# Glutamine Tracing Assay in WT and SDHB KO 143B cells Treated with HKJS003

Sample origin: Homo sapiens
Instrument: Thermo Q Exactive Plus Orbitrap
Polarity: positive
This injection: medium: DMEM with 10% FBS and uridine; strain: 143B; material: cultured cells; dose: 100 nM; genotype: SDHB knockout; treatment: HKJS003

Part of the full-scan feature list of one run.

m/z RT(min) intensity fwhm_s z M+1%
160.097 5.69 7.9e4 24 - -
310.035 5.69 7.8e4 14 - -
186.113 5.69 7.5e4 26 - -
112.095 5.69 3.9e4 36 - -
80.050 5.71 5.8e5 17 - -
118.082 5.71 4.6e5 10 - -
307.044 5.71 3.2e5 16 - -
190.108 5.71 1.8e5 77 - -
106.087 5.71 1.7e5 14 - -
204.114 5.71 1.6e5 14 - -
294.061 5.71 1.5e5 14 - -
174.126 5.71 1.5e5 13 - -
300.121 5.71 1.4e5 16 - -
115.076 5.71 1.1e5 13 - -
70.074 5.71 1.0e5 13 - -
145.050 5.71 7.9e4 10 - -
125.082 5.71 6.0e4 59 - -
297.243 5.71 5.8e4 13 - -
332.097 5.71 4.8e4 17 - -
291.070 5.74 6.0e5 16 1 13
85.029 5.74 3.1e5 17 - -
86.101 5.74 1.9e5 13 - -
334.093 5.74 1.7e5 16 - -
140.037 5.74 1.6e5 17 - -
118.075 5.74 1.4e5 20 - -
91.030 5.74 1.3e5 163 - -
86.108 5.74 1.2e5 7 - -
118.045 5.74 1.0e5 16 - -
86.071 5.74 9.9e4 16 - -
309.038 5.74 9.4e4 17 - -
86.086 5.74 9.2e4 10 - -
86.088 5.74 8.6e4 11 - -
254.007 5.74 8.4e4 9 - -
209.069 5.74 8.4e4 17 - -
174.113 5.74 7.4e4 37 - -
74.024 5.74 5.4e4 10 - -
86.100 5.76 4.9e5 10 - -
132.093 5.76 3.7e5 13 - -
118.078 5.76 2.9e5 14 - -
132.112 5.76 2.7e5 17 - -
